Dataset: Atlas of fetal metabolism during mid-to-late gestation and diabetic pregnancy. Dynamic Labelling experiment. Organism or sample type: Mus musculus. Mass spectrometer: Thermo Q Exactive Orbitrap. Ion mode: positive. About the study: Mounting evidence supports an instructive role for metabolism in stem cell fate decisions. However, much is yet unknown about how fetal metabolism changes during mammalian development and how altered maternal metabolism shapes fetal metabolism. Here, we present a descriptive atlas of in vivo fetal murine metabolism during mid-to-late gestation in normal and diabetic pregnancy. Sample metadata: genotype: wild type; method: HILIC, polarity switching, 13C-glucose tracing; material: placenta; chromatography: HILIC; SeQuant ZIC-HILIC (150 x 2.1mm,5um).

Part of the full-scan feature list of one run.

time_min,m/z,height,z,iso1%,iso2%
1.78,81.0694,4.0e4,-,-,-
1.78,388.1951,3.9e4,-,-,-
1.78,154.1224,3.8e4,-,-,-
1.78,253.1430,3.7e4,-,-,-
1.78,83.0608,3.6e4,-,-,-
1.78,168.1380,3.4e4,-,-,-
1.78,766.5723,3.2e4,-,-,-
1.78,117.0699,2.3e4,-,-,-
1.84,158.1537,7.1e4,-,-,-
1.84,239.1637,4.9e4,-,-,-
1.84,171.1014,4.0e4,-,-,-
1.84,293.2100,3.4e4,-,-,-
1.84,101.0599,3.2e4,-,-,-
1.84,279.1586,3.2e4,-,-,-
1.84,215.1640,2.8e4,-,-,-
1.84,197.1533,2.8e4,-,-,-
1.84,113.0598,2.7e4,-,-,-
1.89,277.2159,9.3e4,-,-,-
1.89,383.2166,8.0e4,-,-,-
1.89,326.2317,7.5e4,-,-,-
1.89,89.0601,7.4e4,-,-,-
1.89,97.0651,6.0e4,-,-,-
1.89,211.1325,5.7e4,-,-,-
1.89,209.1169,5.4e4,-,-,-
1.89,223.1689,5.4e4,-,-,-
1.89,205.0856,4.9e4,-,-,-
1.89,109.0650,4.4e4,-,-,-
1.89,181.1220,4.2e4,-,-,-
1.89,139.0751,4.2e4,-,-,-
1.89,183.1377,3.3e4,-,-,-
1.89,225.1482,3.0e4,-,-,-
1.89,199.1690,2.9e4,-,-,-
1.89,127.0753,2.6e4,-,-,-
1.89,211.1691,2.6e4,-,-,-
1.89,207.1739,2.4e4,-,-,-
1.94,180.1016,8.7e4,-,-,-
1.94,169.0856,8.6e4,-,-,-
1.94,137.0959,8.2e4,-,-,-
1.94,169.1220,7.7e4,-,-,-
1.94,151.1115,6.1e4,-,-,-
1.94,193.1221,5.7e4,-,-,-
1.94,141.0907,5.6e4,-,-,-
1.94,400.2431,4.8e4,-,-,-
1.94,165.1272,4.7e4,-,-,-
1.94,104.1072,4.5e4,-,-,-
1.94,115.0754,4.0e4,-,-,-
1.94,159.1165,3.6e4,-,-,-
1.94,157.0857,2.8e4,-,-,-
1.94,197.1170,2.8e4,-,-,-
1.94,241.1429,2.4e4,-,-,-
1.94,219.1740,2.3e4,-,-,-
2.00,135.1014,1.0e5,-,-,-
2.00,179.1428,8.5e4,-,-,-
2.00,210.1485,7.8e4,-,-,-
2.00,153.1272,7.5e4,-,-,-
2.00,244.1539,6.1e4,-,-,-
2.00,122.0965,6.0e4,-,-,-
2.00,111.1170,5.2e4,-,-,-
2.00,213.1116,4.8e4,-,-,-
2.00,183.1014,4.8e4,-,-,-
2.00,195.1013,3.0e4,-,-,-
2.00,213.1595,2.9e4,-,-,-
2.00,200.1278,2.8e4,-,-,-
2.05,158.1173,1.1e5,-,-,-
2.05,202.1435,1.0e5,-,-,-
2.05,86.0969,9.9e4,-,-,-
2.05,237.1228,9.3e4,-,-,-
2.05,226.1432,9.2e4,-,-,-
2.05,172.0965,8.9e4,-,-,-
2.05,160.1329,8.6e4,-,-,-
2.05,165.0755,8.6e4,-,-,-
2.05,132.1018,8.0e4,-,-,-
2.05,99.0556,7.8e4,-,-,-
2.05,152.1067,7.3e4,-,-,-
2.05,228.1226,6.5e4,-,-,-
2.05,152.0704,6.4e4,-,-,-
2.05,104.0531,6.4e4,-,-,-
2.05,196.0968,5.9e4,-,-,-
2.05,216.1225,5.8e4,-,-,-
2.05,314.1489,5.7e4,-,-,-
2.05,144.1017,5.6e4,-,-,-
2.05,174.1486,5.2e4,-,-,-
2.05,185.1170,5.1e4,-,-,-
2.05,199.0962,4.3e4,-,-,-
2.05,143.1065,4.2e4,-,-,-
2.05,187.0962,4.1e4,-,-,-
2.05,126.0913,4.0e4,-,-,-
2.05,133.0858,3.9e4,-,-,-
2.05,173.0806,3.9e4,-,-,-
2.05,300.2889,3.6e4,-,-,-
2.05,155.0701,3.5e4,-,-,-
2.05,238.1432,3.5e4,-,-,-
2.05,93.0702,3.4e4,-,-,-
2.05,208.1329,3.4e4,-,-,-
2.05,212.1273,3.3e4,-,-,-
2.05,213.1228,3.2e4,-,-,-
2.05,198.1122,3.2e4,-,-,-
2.05,151.0752,2.9e4,-,-,-
2.05,196.1330,2.7e4,-,-,-
2.05,114.1278,2.6e4,-,-,-
2.05,182.1174,2.6e4,-,-,-
2.05,199.1073,2.6e4,-,-,-
2.05,210.1103,2.3e4,-,-,-
2.05,111.0918,2.3e4,-,-,-
2.05,225.1214,2.0e4,-,-,-
2.10,190.1071,8.8e4,-,-,-
2.10,95.0607,8.7e4,-,-,-
2.10,90.0917,6.4e4,-,-,-
2.10,194.1173,5.6e4,-,-,-
2.10,213.0939,5.4e4,-,-,-
2.10,186.1234,5.4e4,-,-,-
2.10,267.1332,4.2e4,-,-,-
2.10,180.0652,3.7e4,-,-,-
2.10,154.0860,3.2e4,-,-,-
2.10,303.1988,2.6e4,-,-,-
2.10,423.1819,2.4e4,-,-,-
2.15,227.1748,8.9e4,-,-,-
2.15,105.0337,5.6e4,-,-,-
2.15,445.1636,4.4e4,-,-,-
2.15,434.0373,1.5e4,-,-,-
2.15,143.0394,1.1e4,-,-,-
2.15,206.1385,1.0e4,-,-,-
2.15,129.0909,9.3e3,-,-,-
2.15,294.0317,7.7e3,-,-,-
2.15,196.0801,7.6e3,-,-,-
2.21,205.0638,8.3e4,1,10,-
2.21,151.0963,2.5e4,-,-,-
2.21,177.0317,2.1e4,-,-,-
2.21,251.0477,1.8e4,-,-,-
2.21,146.0598,1.7e4,-,-,-
2.21,209.1019,1.7e4,-,-,-
2.21,300.1795,7.6e3,-,-,-
2.26,190.0495,7.0e4,-,-,-
2.26,208.1540,6.4e4,1,10,-
2.26,198.0523,5.7e4,-,-,-
2.26,277.1175,8.6e3,-,-,-
2.31,112.0508,3.2e4,-,-,-
2.31,143.0813,3.2e4,-,-,-
2.31,247.1070,2.2e4,-,-,-
2.31,173.1282,2.0e4,-,-,-
2.31,212.0809,1.8e4,-,-,-
2.31,243.0869,8.0e3,-,-,-
2.31,201.1018,7.5e3,-,-,-
2.31,157.0493,7.4e3,-,-,-
2.31,188.0702,5.6e3,-,-,-
2.37,148.0424,1.0e5,1,5,-
2.37,100.0760,9.8e4,-,-,-
2.37,136.0616,7.7e4,-,-,-
2.37,156.1017,5.6e4,-,-,-
2.37,221.1693,4.1e4,-,-,-
2.37,134.0810,2.4e4,-,-,-
2.37,509.1835,1.4e4,-,-,-
2.37,285.2892,1.3e4,-,-,-
2.37,402.0688,8.5e3,-,-,-
2.37,262.1026,7.7e3,-,-,-
2.37,102.0374,7.0e3,-,-,-
2.42,86.0605,5.8e4,-,-,-
2.42,176.0373,4.4e4,-,-,-
2.42,228.0293,1.1e4,-,-,-
2.42,256.0743,6.6e3,-,-,-
2.42,191.1637,6.3e3,-,-,-
2.48,124.0869,3.2e4,-,-,-
2.48,265.0786,1.1e4,-,-,-
2.48,121.9661,1.1e4,-,-,-
2.53,127.0501,7.8e4,-,-,-
2.53,136.0390,6.9e4,-,-,-
2.53,155.0812,8.2e3,-,-,-
2.53,154.0969,6.0e3,-,-,-
2.58,130.0861,7.3e4,-,-,-
2.58,125.0708,3.8e4,-,-,-
2.58,123.0645,1.7e4,-,-,-
2.58,130.0650,1.2e4,-,-,-
2.58,361.1381,9.3e3,-,-,-
2.58,131.0160,7.7e3,-,-,-
2.58,123.9643,6.8e3,-,-,-
2.64,136.0390,1.1e5,1,8,-
2.64,144.9819,1.0e5,1,6,39
2.64,113.1092,2.4e4,-,-,-
2.64,161.0918,2.2e4,-,-,-
2.64,220.1323,2.0e4,-,-,-
2.64,80.0500,1.6e4,-,-,-
2.64,405.1983,1.5e4,-,-,-
2.64,304.8986,1.2e4,-,-,-
2.64,79.0417,1.2e4,-,-,-
2.64,96.0447,1.0e4,-,-,-
2.64,108.0446,9.6e3,-,-,-
2.64,300.9273,8.2e3,-,-,-
2.64,235.1182,7.1e3,-,-,-
2.64,242.1573,4.9e3,-,-,-
2.64,151.0863,4.6e3,-,-,-
2.64,518.8993,4.3e3,-,-,-
2.69,123.0628,2.1e4,-,-,-
2.69,119.0604,1.6e4,-,-,-
2.69,177.0655,1.1e4,-,-,-
2.69,123.0703,1.1e4,-,-,-
2.69,252.1082,6.9e3,-,-,-
2.69,370.2322,6.5e3,-,-,-
2.69,156.1098,5.5e3,-,-,-
2.74,142.0859,8.2e4,-,-,-
2.74,97.0399,9.3e3,-,-,-
2.74,344.2207,7.9e3,-,-,-
2.74,204.1420,7.9e3,-,-,-
2.74,112.1252,6.3e3,-,-,-
2.74,159.0761,6.1e3,-,-,-
2.74,167.0923,6.0e3,-,-,-
2.74,278.9022,4.7e3,-,-,-
2.80,170.0921,2.4e4,-,-,-
2.80,250.0928,1.2e4,-,-,-
2.80,223.1073,8.8e3,-,-,-
2.80,123.0915,7.5e3,-,-,-
2.80,370.1848,5.6e3,-,-,-
2.80,81.0452,5.3e3,-,-,-
2.85,147.0762,3.2e4,-,-,-
2.85,261.1204,1.7e4,-,-,-
2.85,391.9594,1.4e4,-,-,-
2.85,254.1166,8.4e3,-,-,-
2.85,122.0601,7.1e3,-,-,-
2.85,235.1689,5.6e3,-,-,-
2.85,112.0997,5.5e3,-,-,-
2.91,134.0810,3.6e4,-,-,-
2.91,212.0804,1.6e4,-,-,-
2.91,233.0915,1.2e4,-,-,-
2.91,271.0735,8.6e3,-,-,-
2.91,186.0217,7.7e3,-,-,-
2.91,208.1329,7.7e3,-,-,-
2.91,122.0236,7.4e3,-,-,-
2.91,280.1536,6.1e3,-,-,-
2.91,174.1486,5.9e3,-,-,-
2.91,250.1279,5.4e3,-,-,-
2.96,204.0323,1.1e5,1,9,-
2.96,139.0500,7.1e4,-,-,-
2.96,212.1049,3.7e4,-,-,-
2.96,106.0865,2.4e4,-,-,-
2.96,158.0268,1.6e4,-,-,-
2.96,170.0809,1.4e4,-,-,-
2.96,129.0658,1.2e4,-,-,-
2.96,254.1015,1.2e4,-,-,-
2.96,248.1275,1.0e4,-,-,-
2.96,227.1386,9.0e3,-,-,-
2.96,100.0218,7.5e3,-,-,-
2.96,187.0962,6.3e3,-,-,-
2.96,216.1224,5.3e3,-,-,-
2.96,300.1434,5.0e3,-,-,-
2.96,142.0319,4.7e3,-,-,-
3.01,150.0548,9.8e4,1,10,-
3.01,146.0268,6.1e4,-,-,-
3.01,206.1172,2.5e4,-,-,-
3.01,204.0863,2.1e4,-,-,-
3.01,113.1092,1.9e4,-,-,-
3.01,258.0732,1.3e4,-,-,-
3.01,176.0914,1.1e4,-,-,-
3.01,294.1441,1.0e4,-,-,-
3.01,117.0547,9.6e3,-,-,-
3.01,346.2211,8.0e3,-,-,-
3.01,322.9091,7.6e3,-,-,-
3.01,209.1282,6.9e3,-,-,-
3.01,132.0112,6.4e3,-,-,-
3.01,185.0918,6.3e3,-,-,-
3.01,197.1534,6.3e3,-,-,-
3.01,140.0340,6.1e3,-,-,-
3.07,206.0478,7.3e4,1,7,-
3.07,189.1231,6.1e4,-,-,-
3.07,266.1379,4.9e4,1,18,-
3.07,113.0346,4.8e4,-,-,-
3.07,154.0608,3.9e4,-,-,-
3.07,169.0605,2.8e4,-,-,-
3.07,180.0876,1.3e4,-,-,-
3.07,280.1284,1.2e4,-,-,-
3.07,211.1051,9.9e3,-,-,-
3.07,99.0443,9.1e3,-,-,-
3.07,377.1444,8.5e3,-,-,-
3.07,292.0347,8.4e3,-,-,-
3.07,286.1025,7.8e3,-,-,-
3.07,290.1953,7.3e3,-,-,-
3.07,221.0951,6.8e3,-,-,-
3.07,224.0913,6.8e3,-,-,-
3.12,206.0808,4.8e4,-,-,-
3.12,160.1329,4.4e4,-,-,-
3.12,244.1538,4.1e4,1,16,-
3.12,269.1600,1.8e4,-,-,-
3.12,312.1292,1.7e4,-,-,-
3.12,239.1020,1.5e4,-,-,-
3.12,319.1644,9.5e3,-,-,-
3.12,302.1103,6.7e3,-,-,-
3.12,354.2093,5.0e3,-,-,-
3.18,283.1029,1.5e4,-,-,-
3.18,113.0710,1.5e4,-,-,-
3.18,239.0631,6.0e3,-,-,-
3.23,95.0858,9.7e4,-,-,-
3.23,219.1335,7.9e4,1,6,-
3.23,212.1046,3.6e4,-,-,-
3.23,178.0529,2.0e4,-,-,-
3.23,288.1798,1.3e4,-,-,-
3.23,310.1640,1.2e4,-,-,-
3.23,253.0925,8.9e3,-,-,-
3.23,201.1230,7.5e3,-,-,-
3.23,186.1850,5.7e3,-,-,-
3.29,112.1084,4.1e4,-,-,-
3.29,213.0300,1.9e4,-,-,-
3.29,160.0424,1.8e4,-,-,-
3.29,208.0966,1.1e4,-,-,-
3.29,241.1153,7.5e3,-,-,-
3.29,152.0646,7.3e3,-,-,-
3.29,329.0041,6.7e3,-,-,-
3.29,144.1381,5.1e3,-,-,-
3.34,141.0655,8.8e4,-,-,-
3.34,260.1598,2.8e4,-,-,-
3.34,318.9378,9.8e3,-,-,-
3.34,313.9823,5.5e3,-,-,-
3.39,88.0761,7.1e4,-,-,-
3.39,479.1904,2.0e4,-,-,-
3.39,396.9151,1.5e4,-,-,-
3.39,247.1147,1.2e4,-,-,-
3.39,154.1223,1.1e4,-,-,-
3.39,117.1022,8.4e3,-,-,-
3.39,214.1433,8.1e3,-,-,-
3.39,235.0119,7.4e3,-,-,-
3.39,153.1383,6.9e3,-,-,-
3.39,244.1326,5.6e3,-,-,-
3.44,174.0217,2.3e4,-,-,-
3.44,372.0766,1.8e4,-,-,-
3.44,257.1126,1.2e4,-,-,-
3.44,258.1079,9.8e3,-,-,-
3.44,346.0724,8.6e3,-,-,-
3.44,536.1633,6.3e3,-,-,-
3.44,267.0079,6.1e3,-,-,-
3.50,224.0733,1.4e4,-,-,-
3.50,269.1001,1.4e4,-,-,-
3.50,218.1487,9.7e3,-,-,-
3.50,196.0801,7.2e3,-,-,-
3.50,301.0455,7.2e3,-,-,-
3.50,109.0415,4.4e3,-,-,-
3.50,615.9871,4.3e3,-,-,-
3.55,150.1123,4.3e4,-,-,-
3.55,74.0606,2.6e4,-,-,-
3.55,113.1092,2.3e4,-,-,-
3.55,324.0906,2.3e4,-,-,-
3.55,245.0261,1.4e4,-,-,-
3.55,220.1286,1.4e4,-,-,-
3.55,217.1176,1.4e4,-,-,-
3.55,217.0814,1.2e4,-,-,-
3.55,139.0421,1.1e4,-,-,-
3.55,134.1174,9.8e3,-,-,-
3.55,203.0910,8.9e3,-,-,-
3.55,116.0343,6.4e3,-,-,-
3.55,245.1173,6.1e3,-,-,-
3.60,95.0859,1.0e5,-,-,-
3.60,139.0500,1.0e5,1,9,-
3.60,256.1172,7.5e4,1,12,-
3.60,182.0557,3.8e4,-,-,-
3.60,124.0393,2.6e4,-,-,-
3.60,139.1227,1.6e4,-,-,-
3.60,162.9975,1.5e4,-,-,-
3.60,391.2829,1.3e4,-,-,-
3.60,271.0917,9.3e3,-,-,-
3.60,237.1954,8.2e3,-,-,-
3.60,221.1153,8.1e3,-,-,-
3.60,242.1124,7.0e3,-,-,-
3.60,323.0945,6.7e3,-,-,-
3.60,500.8883,5.9e3,-,-,-
3.60,162.0546,5.8e3,-,-,-
3.60,125.0821,5.7e3,-,-,-
3.66,90.0553,8.1e4,-,-,-
3.66,184.0965,5.3e4,1,10,-
3.66,126.0661,5.1e4,-,-,-
3.66,238.0703,2.6e4,-,-,-
3.66,111.0555,2.5e4,-,-,-
3.66,246.1137,2.4e4,-,-,-
3.66,188.0373,2.0e4,-,-,-
3.66,211.9959,1.8e4,-,-,-
3.66,220.1064,1.5e4,-,-,-
3.66,143.1177,1.1e4,-,-,-
3.66,201.0867,6.2e3,-,-,-
3.71,103.0544,9.9e4,-,-,-
3.71,274.1641,5.2e4,1,16,-
3.71,245.0583,4.5e4,-,-,-
3.71,215.0479,4.4e4,-,-,-
3.71,126.0219,3.1e4,-,-,-
3.71,192.1015,3.1e4,-,-,-
3.71,192.0863,2.6e4,-,-,-
3.71,182.0479,2.0e4,-,-,-
3.71,302.1589,1.7e4,-,-,-
3.71,168.0321,1.3e4,-,-,-
3.71,285.0506,1.2e4,-,-,-
3.71,214.0684,7.8e3,-,-,-
3.76,144.0653,9.5e4,1,7,-
3.76,132.0654,9.4e4,-,-,-
3.76,300.2888,7.9e4,-,-,-
3.76,245.1489,4.5e4,-,-,-
3.76,112.1083,4.4e4,-,-,-
3.76,255.1445,4.1e4,-,-,-
3.76,171.0762,3.7e4,-,-,-
3.76,131.0489,3.5e4,-,-,-
3.76,112.1090,3.5e4,-,-,-
3.76,302.3046,3.1e4,-,-,-
3.76,152.0564,2.2e4,-,-,-
3.76,245.0949,2.2e4,-,-,-
3.76,174.0757,1.7e4,-,-,-
3.76,263.0689,1.7e4,-,-,-
3.76,175.1075,1.5e4,-,-,-
